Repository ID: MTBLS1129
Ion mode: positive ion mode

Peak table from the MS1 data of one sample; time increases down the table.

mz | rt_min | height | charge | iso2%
615.773 | 4.08 | 5.8e4 | - | -
527.510 | 4.08 | 5.7e4 | - | -
634.366 | 4.08 | 5.5e4 | - | -
526.150 | 4.08 | 5.4e4 | 3 | -
639.795 | 4.08 | 5.2e4 | - | -
518.153 | 4.08 | 5.1e4 | - | -
619.381 | 4.08 | 4.9e4 | - | -
626.388 | 4.08 | 4.6e4 | - | -
635.367 | 4.08 | 4.6e4 | - | -
520.654 | 4.08 | 4.5e4 | - | -
636.367 | 4.08 | 3.4e4 | - | -
632.764 | 4.08 | 3.0e4 | - | -
785.956 | 4.08 | 2.6e4 | - | -
628.961 | 4.08 | 2.6e4 | - | -
533.303 | 4.08 | 2.3e4 | - | -
637.565 | 4.08 | 2.1e4 | - | -
523.300 | 4.08 | 2.0e4 | - | -
628.561 | 4.08 | 2.0e4 | - | -
536.161 | 4.09 | 6.0e4 | - | -
632.363 | 4.09 | 5.8e4 | - | -
525.322 | 4.09 | 5.8e4 | 3 | -
795.972 | 4.09 | 5.8e4 | - | -
628.185 | 4.09 | 5.6e4 | - | -
641.368 | 4.09 | 5.6e4 | - | -
536.827 | 4.09 | 5.5e4 | 3 | -
534.670 | 4.09 | 5.4e4 | 2 | -
632.565 | 4.09 | 5.1e4 | - | -
532.011 | 4.09 | 5.0e4 | - | -
539.175 | 4.09 | 4.1e4 | 3 | -
641.570 | 4.09 | 4.0e4 | - | -
643.168 | 4.09 | 3.9e4 | - | -
633.166 | 4.09 | 3.6e4 | - | -
644.170 | 4.09 | 3.5e4 | - | -
527.147 | 4.09 | 3.0e4 | - | -
636.563 | 4.09 | 3.0e4 | - | -
640.767 | 4.09 | 2.8e4 | - | -
798.716 | 4.09 | 2.6e4 | - | -
644.392 | 4.09 | 6.0e4 | - | -
640.970 | 4.09 | 5.9e4 | 1 | 64
636.991 | 4.09 | 5.9e4 | - | -
629.997 | 4.09 | 5.6e4 | - | -
806.740 | 4.09 | 5.5e4 | - | -
650.175 | 4.09 | 4.8e4 | - | -
533.490 | 4.09 | 4.7e4 | - | -
543.499 | 4.09 | 4.5e4 | - | -
645.370 | 4.09 | 4.5e4 | - | -
651.977 | 4.09 | 4.5e4 | 1 | -
539.339 | 4.09 | 4.4e4 | - | -
650.377 | 4.09 | 4.4e4 | - | -
633.785 | 4.09 | 3.5e4 | - | -
798.463 | 4.09 | 3.1e4 | - | -
545.311 | 4.09 | 3.0e4 | - | -
637.767 | 4.09 | 2.7e4 | - | -
642.190 | 4.10 | 5.7e4 | - | -
657.403 | 4.10 | 5.5e4 | - | -
633.385 | 4.10 | 5.1e4 | - | -
817.984 | 4.10 | 4.9e4 | - | -
658.383 | 4.10 | 4.7e4 | 1 | -
649.773 | 4.10 | 4.7e4 | - | -
633.587 | 4.10 | 4.5e4 | - | -
660.786 | 4.10 | 4.1e4 | - | -
535.331 | 4.10 | 4.0e4 | - | -
811.493 | 4.10 | 3.8e4 | - | -
661.783 | 4.10 | 3.6e4 | - | -
541.656 | 4.10 | 3.5e4 | - | -
654.179 | 4.10 | 3.1e4 | - | -
646.571 | 4.10 | 2.8e4 | - | -
661.984 | 4.10 | 6.0e4 | - | -
658.982 | 4.10 | 6.0e4 | - | -
658.582 | 4.10 | 6.0e4 | 1 | 72
548.164 | 4.10 | 5.9e4 | 3 | -
651.195 | 4.10 | 5.9e4 | - | -
551.832 | 4.10 | 5.8e4 | 3 | -
647.603 | 4.10 | 5.8e4 | - | -
656.410 | 4.10 | 5.5e4 | - | -
654.604 | 4.10 | 5.5e4 | - | -
549.348 | 4.10 | 5.4e4 | 2 | -
817.733 | 4.10 | 5.3e4 | - | -
546.521 | 4.10 | 5.2e4 | 2 | -
645.795 | 4.10 | 4.8e4 | - | -
545.667 | 4.10 | 4.8e4 | - | -
560.676 | 4.10 | 4.7e4 | - | -
828.492 | 4.10 | 4.3e4 | - | -
669.588 | 4.10 | 3.8e4 | - | -
670.589 | 4.10 | 3.6e4 | - | -
659.181 | 4.10 | 3.4e4 | - | -
667.789 | 4.11 | 5.9e4 | - | -
828.744 | 4.11 | 5.4e4 | - | -
679.414 | 4.11 | 5.2e4 | - | -
828.007 | 4.11 | 4.9e4 | - | -
553.171 | 4.11 | 4.8e4 | - | -
670.790 | 4.11 | 4.7e4 | 1 | -
675.011 | 4.11 | 4.7e4 | - | -
552.663 | 4.11 | 4.6e4 | - | -
669.789 | 4.11 | 4.4e4 | - | -
549.166 | 4.11 | 4.3e4 | - | -
562.822 | 4.11 | 4.2e4 | - | -
662.986 | 4.11 | 4.2e4 | - | -
553.665 | 4.11 | 3.6e4 | - | -
556.024 | 4.11 | 3.6e4 | - | -
556.320 | 4.11 | 3.1e4 | - | -
545.501 | 4.11 | 3.1e4 | - | -
663.586 | 4.11 | 3.0e4 | - | -
569.174 | 4.12 | 6.0e4 | - | -
561.180 | 4.12 | 6.0e4 | - | -
839.010 | 4.12 | 5.9e4 | - | -
837.018 | 4.12 | 5.7e4 | - | -
670.414 | 4.12 | 5.7e4 | - | -
676.191 | 4.12 | 5.3e4 | - | -
838.262 | 4.12 | 5.3e4 | 2 | -
674.022 | 4.12 | 5.3e4 | - | -
676.590 | 4.12 | 4.5e4 | - | -
567.326 | 4.12 | 3.8e4 | - | -
671.388 | 4.12 | 3.6e4 | - | -
677.793 | 4.12 | 3.5e4 | - | -
687.628 | 4.12 | 6.0e4 | - | -
571.179 | 4.12 | 5.6e4 | - | -
848.027 | 4.12 | 5.6e4 | 2 | -
849.274 | 4.12 | 5.5e4 | 2 | -
679.596 | 4.12 | 4.8e4 | 1 | -
685.395 | 4.12 | 4.7e4 | - | -
665.216 | 4.12 | 4.6e4 | - | -
583.839 | 4.12 | 4.1e4 | - | -
574.328 | 4.12 | 4.0e4 | 2 | -
680.395 | 4.12 | 3.9e4 | - | -
855.517 | 4.12 | 3.8e4 | - | -
570.827 | 4.12 | 3.5e4 | - | -
568.327 | 4.12 | 3.3e4 | - | -
568.029 | 4.12 | 2.8e4 | - | -
859.033 | 4.13 | 5.4e4 | - | -
575.677 | 4.13 | 5.0e4 | - | -
560.344 | 4.13 | 4.9e4 | - | -
598.345 | 4.13 | 4.5e4 | - | -
577.332 | 4.13 | 4.4e4 | - | -
682.823 | 4.13 | 4.4e4 | - | -
693.800 | 4.13 | 4.2e4 | - | -
680.817 | 4.13 | 3.9e4 | - | -
861.760 | 4.13 | 3.8e4 | - | -
578.332 | 4.13 | 3.4e4 | - | -
688.398 | 4.13 | 3.3e4 | - | -
177.112 | 4.13 | 5.5e4 | - | -
697.626 | 4.13 | 5.2e4 | - | -
590.192 | 4.13 | 5.0e4 | - | -
585.687 | 4.13 | 4.9e4 | - | -
584.835 | 4.13 | 4.9e4 | - | -
702.612 | 4.13 | 4.7e4 | - | -
694.004 | 4.13 | 4.7e4 | - | -
870.794 | 4.13 | 4.6e4 | 2 | -
577.516 | 4.13 | 4.4e4 | - | -
589.337 | 4.13 | 3.7e4 | 2 | -
585.835 | 4.13 | 3.4e4 | - | -
689.396 | 4.13 | 3.2e4 | - | -
882.537 | 4.14 | 5.8e4 | - | -
584.541 | 4.14 | 5.4e4 | - | -
599.344 | 4.14 | 4.9e4 | - | -
709.240 | 4.14 | 4.2e4 | - | -
882.287 | 4.14 | 3.8e4 | 2 | -
582.541 | 4.14 | 3.5e4 | - | -
702.410 | 4.14 | 3.4e4 | - | -
703.006 | 4.14 | 3.4e4 | - | -
883.780 | 4.14 | 3.4e4 | - | -
494.301 | 4.14 | 3.0e4 | - | -
592.839 | 4.14 | 2.9e4 | - | -
472.288 | 4.14 | 2.4e4 | - | -
265.163 | 4.14 | 5.8e4 | - | -
711.415 | 4.14 | 5.6e4 | - | -
592.695 | 4.14 | 5.5e4 | 2 | -
893.541 | 4.14 | 5.5e4 | - | -
893.793 | 4.14 | 5.4e4 | - | -
723.440 | 4.14 | 5.3e4 | - | -
714.043 | 4.14 | 5.3e4 | - | -
715.235 | 4.14 | 4.6e4 | - | -
719.837 | 4.14 | 4.5e4 | - | -
503.308 | 4.14 | 4.4e4 | - | -
711.813 | 4.14 | 3.8e4 | - | -
605.852 | 4.14 | 3.7e4 | - | -
892.046 | 4.14 | 3.7e4 | - | -
715.415 | 4.14 | 3.0e4 | - | -
903.557 | 4.15 | 5.9e4 | 1 | -
600.050 | 4.15 | 5.7e4 | - | -
726.055 | 4.15 | 5.1e4 | - | -
728.043 | 4.15 | 4.7e4 | - | -
606.849 | 4.15 | 4.6e4 | 2 | -
613.853 | 4.15 | 4.6e4 | - | -
610.355 | 4.15 | 4.2e4 | - | -
723.841 | 4.15 | 4.1e4 | - | -
199.126 | 4.15 | 3.5e4 | - | -
720.619 | 4.15 | 3.4e4 | - | -
516.312 | 4.15 | 3.1e4 | - | -
731.649 | 4.15 | 2.9e4 | - | -
519.598 | 4.15 | 2.7e4 | - | -
353.216 | 4.15 | 2.4e4 | - | -
459.281 | 4.15 | 2.4e4 | - | -
606.554 | 4.15 | 5.9e4 | - | -
243.152 | 4.15 | 5.6e4 | - | -
612.201 | 4.15 | 4.9e4 | - | -
915.807 | 4.15 | 4.5e4 | - | -
722.847 | 4.15 | 4.1e4 | - | -
133.085 | 4.15 | 4.1e4 | - | -
614.857 | 4.15 | 3.8e4 | - | -
532.321 | 4.15 | 3.8e4 | - | -
612.353 | 4.15 | 3.7e4 | - | -
729.224 | 4.15 | 3.7e4 | - | -
607.695 | 4.15 | 3.2e4 | - | -
899.548 | 4.15 | 2.5e4 | - | -
450.279 | 4.15 | 2.3e4 | - | -
531.609 | 4.16 | 5.6e4 | - | -
538.607 | 4.16 | 5.6e4 | - | -
925.326 | 4.16 | 5.5e4 | - | -
914.568 | 4.16 | 5.1e4 | - | -
925.571 | 4.16 | 5.0e4 | - | -
736.847 | 4.16 | 4.8e4 | - | -
619.708 | 4.16 | 4.7e4 | - | -
734.857 | 4.16 | 4.5e4 | - | -
621.358 | 4.16 | 4.5e4 | - | -
531.760 | 4.16 | 4.4e4 | - | -
627.863 | 4.16 | 4.4e4 | - | -
745.456 | 4.16 | 4.3e4 | - | -
926.559 | 4.16 | 3.8e4 | - | -
622.358 | 4.16 | 3.7e4 | - | -
528.611 | 4.16 | 3.6e4 | - | -
619.860 | 4.16 | 3.5e4 | - | -
735.658 | 4.16 | 3.3e4 | - | -
537.332 | 4.16 | 3.3e4 | - | -
745.261 | 4.16 | 6.0e4 | - | -
627.387 | 4.16 | 6.0e4 | 3 | -
627.217 | 4.16 | 5.8e4 | 2 | -
744.268 | 4.16 | 5.5e4 | - | -
754.858 | 4.16 | 5.5e4 | - | -
754.062 | 4.16 | 5.0e4 | - | -
537.900 | 4.16 | 4.9e4 | - | -
936.580 | 4.16 | 4.6e4 | - | -
936.326 | 4.16 | 4.3e4 | 2 | -
538.329 | 4.16 | 4.3e4 | - | -
767.466 | 4.16 | 4.1e4 | - | -
538.044 | 4.16 | 4.0e4 | - | -
543.769 | 4.16 | 3.9e4 | - | -
541.047 | 4.16 | 3.8e4 | - | -
926.810 | 4.16 | 3.8e4 | - | -
622.062 | 4.16 | 3.8e4 | - | -
537.195 | 4.16 | 3.8e4 | - | -
309.191 | 4.16 | 3.6e4 | - | -
544.049 | 4.16 | 3.5e4 | - | -
628.863 | 4.16 | 3.4e4 | - | -
534.904 | 4.16 | 3.3e4 | - | -
740.456 | 4.16 | 3.0e4 | - | -
633.366 | 4.16 | 2.8e4 | - | -
753.071 | 4.17 | 5.5e4 | - | -
634.889 | 4.17 | 5.4e4 | 3 | -
543.483 | 4.17 | 5.3e4 | - | -
544.759 | 4.17 | 5.0e4 | - | -
635.077 | 4.17 | 5.0e4 | - | -
541.764 | 4.17 | 5.0e4 | - | -
550.336 | 4.17 | 5.0e4 | - | -
543.625 | 4.17 | 4.8e4 | - | -
629.054 | 4.17 | 4.7e4 | - | -
947.583 | 4.17 | 4.5e4 | - | -
544.334 | 4.17 | 4.3e4 | - | -
544.901 | 4.17 | 4.3e4 | - | -
636.367 | 4.17 | 4.1e4 | - | -
752.463 | 4.17 | 4.1e4 | - | -
948.574 | 4.17 | 3.9e4 | - | -
547.481 | 4.17 | 3.7e4 | - | -
937.570 | 4.17 | 3.6e4 | - | -
948.829 | 4.17 | 3.4e4 | - | -
556.341 | 4.17 | 3.2e4 | - | -
644.739 | 4.17 | 6.0e4 | - | -
642.718 | 4.17 | 6.0e4 | 2 | -
557.482 | 4.17 | 5.7e4 | - | -
637.903 | 4.17 | 5.6e4 | - | -
633.718 | 4.17 | 5.3e4 | 2 | -
562.635 | 4.17 | 5.3e4 | - | -
557.057 | 4.17 | 5.0e4 | - | -
560.628 | 4.17 | 5.0e4 | - | -
642.892 | 4.17 | 4.9e4 | 3 | -
763.656 | 4.17 | 4.8e4 | - | -
544.192 | 4.17 | 4.7e4 | - | -
549.626 | 4.17 | 4.5e4 | - | -
958.340 | 4.17 | 4.5e4 | - | -
771.074 | 4.17 | 4.4e4 | - | -
647.723 | 4.17 | 4.3e4 | - | -
947.336 | 4.17 | 4.2e4 | - | -
551.190 | 4.17 | 4.1e4 | - | -
958.590 | 4.17 | 4.0e4 | - | -
648.730 | 4.17 | 3.9e4 | 2 | -
550.071 | 4.17 | 3.7e4 | - | -
763.263 | 4.17 | 3.7e4 | - | -
550.918 | 4.17 | 3.5e4 | - | -
559.625 | 4.17 | 3.3e4 | - | -
544.622 | 4.17 | 2.9e4 | - | -
559.473 | 4.17 | 2.8e4 | - | -
780.278 | 4.18 | 5.9e4 | 1 | -
780.078 | 4.18 | 5.9e4 | - | -
556.923 | 4.18 | 5.8e4 | - | -
643.723 | 4.18 | 5.8e4 | - | -
780.475 | 4.18 | 5.5e4 | - | -
779.285 | 4.18 | 5.4e4 | - | -
563.343 | 4.18 | 5.2e4 | - | -
562.780 | 4.18 | 4.9e4 | - | -
555.927 | 4.18 | 4.9e4 | - | -
560.055 | 4.18 | 4.6e4 | - | -
779.085 | 4.18 | 4.5e4 | - | -
651.226 | 4.18 | 4.4e4 | - | -
649.398 | 4.18 | 4.4e4 | 3 | -
771.671 | 4.18 | 4.3e4 | - | -
565.637 | 4.18 | 3.8e4 | - | -
657.380 | 4.18 | 3.5e4 | - | -
565.778 | 4.18 | 3.4e4 | - | -
970.838 | 4.18 | 3.3e4 | - | -
969.593 | 4.18 | 3.1e4 | 1 | -
642.581 | 4.18 | 2.7e4 | - | -
789.482 | 4.18 | 2.3e4 | - | -
652.083 | 4.18 | 5.9e4 | 3 | -
657.734 | 4.18 | 5.9e4 | 1 | -
562.916 | 4.18 | 5.5e4 | - | -
567.933 | 4.18 | 5.4e4 | - | -
563.916 | 4.18 | 5.3e4 | - | -
788.885 | 4.18 | 5.2e4 | - | -
559.919 | 4.18 | 5.1e4 | - | -
569.205 | 4.18 | 5.0e4 | - | -
575.923 | 4.18 | 4.8e4 | - | -
664.240 | 4.18 | 4.7e4 | 2 | -
569.920 | 4.18 | 4.6e4 | - | -
562.206 | 4.18 | 4.5e4 | - | -
571.933 | 4.18 | 4.5e4 | - | -
656.584 | 4.18 | 4.4e4 | 3 | -
566.776 | 4.18 | 4.2e4 | - | -
560.774 | 4.18 | 4.1e4 | - | -
781.068 | 4.18 | 4.0e4 | - | -
664.092 | 4.18 | 3.9e4 | - | -
654.881 | 4.18 | 3.8e4 | - | -
571.782 | 4.18 | 3.7e4 | - | -
657.234 | 4.18 | 3.7e4 | 3 | -
789.873 | 4.18 | 3.6e4 | - | -
789.287 | 4.18 | 3.5e4 | - | -
561.934 | 4.18 | 3.3e4 | - | -
980.602 | 4.18 | 3.3e4 | - | -
658.382 | 4.18 | 3.3e4 | - | -
564.473 | 4.18 | 3.2e4 | - | -
561.645 | 4.18 | 3.2e4 | - | -
788.291 | 4.18 | 3.1e4 | - | -
980.354 | 4.18 | 3.1e4 | - | -
661.885 | 4.18 | 2.8e4 | - | -
671.389 | 4.18 | 2.8e4 | - | -
666.919 | 4.19 | 5.8e4 | - | -
568.503 | 4.19 | 5.8e4 | - | -
661.068 | 4.19 | 5.7e4 | 3 | -
578.786 | 4.19 | 5.7e4 | - | -
789.082 | 4.19 | 5.3e4 | 1 | -
575.216 | 4.19 | 5.2e4 | - | -
568.083 | 4.19 | 5.1e4 | - | -
797.691 | 4.19 | 5.0e4 | 1 | -
788.094 | 4.19 | 4.9e4 | - | -
576.631 | 4.19 | 4.7e4 | 1 | 81
572.784 | 4.19 | 4.6e4 | - | -
796.898 | 4.19 | 4.6e4 | - | -
787.892 | 4.19 | 4.4e4 | - | -
666.748 | 4.19 | 4.2e4 | - | -
569.782 | 4.19 | 4.1e4 | - | -
566.212 | 4.19 | 4.1e4 | - | -
576.347 | 4.19 | 3.9e4 | - | -
574.362 | 4.19 | 3.9e4 | - | -
568.229 | 4.19 | 3.7e4 | - | -
657.089 | 4.19 | 3.7e4 | - | -
665.737 | 4.19 | 3.6e4 | - | -
571.629 | 4.19 | 3.5e4 | - | -
797.102 | 4.19 | 3.3e4 | - | -
671.750 | 4.19 | 3.2e4 | - | -
565.930 | 4.19 | 3.1e4 | - | -
797.490 | 4.19 | 3.1e4 | 1 | -
664.904 | 4.19 | 3.0e4 | - | -
572.349 | 4.19 | 3.0e4 | - | -
579.330 | 4.19 | 2.7e4 | - | -
669.387 | 4.19 | 2.6e4 | - | -
991.609 | 4.19 | 2.6e4 | 1 | -
573.482 | 4.19 | 2.6e4 | - | -
578.484 | 4.19 | 2.5e4 | - | -
581.504 | 4.19 | 5.9e4 | - | -
672.246 | 4.19 | 5.3e4 | - | -
588.221 | 4.19 | 5.2e4 | - | -
676.246 | 4.19 | 5.1e4 | - | -
674.915 | 4.19 | 5.0e4 | 2 | -
582.786 | 4.19 | 4.8e4 | 1 | -
681.761 | 4.19 | 4.7e4 | 3 | -
580.657 | 4.19 | 4.5e4 | - | -
806.694 | 4.19 | 4.5e4 | - | -
581.645 | 4.19 | 4.4e4 | - | -
796.692 | 4.19 | 4.4e4 | - | -
581.086 | 4.19 | 4.2e4 | - | -
805.703 | 4.19 | 4.0e4 | - | -
580.799 | 4.19 | 3.8e4 | - | -
579.484 | 4.19 | 3.8e4 | - | -
805.502 | 4.19 | 3.7e4 | - | -
578.086 | 4.19 | 3.4e4 | - | -
576.069 | 4.19 | 3.3e4 | - | -
585.636 | 4.19 | 3.2e4 | - | -
679.747 | 4.19 | 3.2e4 | - | -
588.638 | 4.19 | 3.0e4 | - | -
659.911 | 4.19 | 3.0e4 | - | -
806.299 | 4.19 | 2.9e4 | - | -
